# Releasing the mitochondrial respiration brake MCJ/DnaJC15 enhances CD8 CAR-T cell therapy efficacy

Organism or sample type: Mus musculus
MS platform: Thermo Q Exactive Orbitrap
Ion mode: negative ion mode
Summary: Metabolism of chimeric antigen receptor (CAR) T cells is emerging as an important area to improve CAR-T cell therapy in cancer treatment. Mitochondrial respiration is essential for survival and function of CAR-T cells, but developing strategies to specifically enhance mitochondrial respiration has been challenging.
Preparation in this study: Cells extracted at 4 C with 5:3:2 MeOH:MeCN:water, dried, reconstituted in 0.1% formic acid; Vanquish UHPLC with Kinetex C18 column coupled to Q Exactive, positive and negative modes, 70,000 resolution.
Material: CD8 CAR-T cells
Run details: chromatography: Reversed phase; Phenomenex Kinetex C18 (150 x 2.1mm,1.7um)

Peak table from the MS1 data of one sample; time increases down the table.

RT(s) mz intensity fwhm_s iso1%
230 683.397 5.6e4 4 -
230 191.056 5.1e4 5 -
230 133.014 2.8e5 6 -
230 271.228 1.4e5 3 -
230 147.030 9.0e4 10 -
230 189.040 8.3e4 4 -
230 161.914 5.1e4 4 -
230 299.099 2.8e5 15 -
230 88.988 2.3e5 9 -
230 164.072 9.9e4 4 -
230 346.056 8.0e4 5 -
230 622.373 7.6e4 8 -
230 654.363 6.0e4 6 -
231 608.357 4.9e5 4 34
231 594.342 3.7e5 4 29
231 634.373 1.0e5 6 -
231 238.870 7.6e4 3 -
231 402.995 7.2e4 8 -
231 269.212 1.2e5 3 -
231 185.155 7.8e4 2 -
231 181.014 6.1e4 9 -
231 240.081 5.4e4 16 -
231 198.897 1.5e5 4 -
231 636.389 1.4e5 6 34
231 686.404 6.6e4 9 47
231 130.931 6.5e4 8 -
231 527.971 1.2e5 4 -
231 664.420 1.0e5 5 45
231 500.278 9.9e4 5 28
231 201.893 5.1e4 4 -
231 648.389 4.8e4 8 -
232 98.972 2.9e5 5 -
232 111.009 1.3e5 8 -
232 278.870 1.1e5 4 -
232 158.993 5.4e4 4 -
232 236.916 5.1e4 3 -
232 196.976 4.8e4 9 -
232 176.949 9.6e4 4 -
232 442.017 8.0e4 8 -
232 521.983 7.2e4 10 -
232 482.961 1.3e5 8 -
232 199.170 1.3e5 2 -
232 277.874 1.2e5 4 -
232 238.912 1.1e5 3 -
232 180.941 1.0e5 3 -
232 173.009 8.1e4 9 -
232 427.026 7.7e4 6 -
232 318.885 7.1e4 3 -
232 276.875 5.6e5 4 -
232 200.893 3.0e5 4 -
232 178.945 2.7e5 3 -
232 122.970 2.1e5 3 -
232 506.993 1.1e5 9 -
232 102.976 8.7e4 10 -
232 354.852 7.4e4 5 32
232 82.954 7.2e4 11 -
232 274.879 6.9e4 9 -
232 216.919 5.6e4 10 -
232 156.997 5.0e4 6 -
233 240.908 9.3e4 3 -
233 242.080 1.6e5 4 -
233 625.948 6.7e4 9 -
233 213.186 5.2e4 5 -
233 280.036 5.1e4 5 -
233 168.043 1.6e5 6 -
233 202.939 4.8e4 4 -
234 194.901 1.9e5 6 -
234 196.901 1.3e5 16 -
234 702.399 8.5e4 8 -
234 184.986 7.8e4 8 -
234 240.077 7.7e4 15 -
234 228.064 6.1e4 6 -
234 179.885 4.8e4 6 -
234 176.936 4.9e5 9 -
234 178.884 3.7e5 6 -
234 196.886 1.5e5 7 -
234 198.893 9.9e4 3 -
234 284.911 7.2e4 7 -
234 174.947 2.6e5 11 -
234 198.918 1.2e5 12 -
234 194.937 8.8e4 6 -
234 254.913 8.2e4 5 -
234 154.928 5.8e4 11 -
234 194.947 5.5e5 6 -
234 216.928 2.5e5 9 -
234 140.012 1.5e5 9 -
234 338.989 1.3e5 14 -
234 180.946 9.8e4 9 -
234 298.932 4.8e4 18 -
235 314.905 2.0e5 7 -
235 258.917 9.2e4 7 -
235 292.923 8.6e4 5 -
235 197.895 3.5e5 7 9
235 259.876 1.2e5 17 -
235 412.882 1.1e5 5 -
235 352.850 4.9e4 6 -
235 114.936 2.5e5 11 -
235 297.820 1.2e5 7 -
235 534.818 5.3e4 6 -
236 274.872 5.1e5 6 -
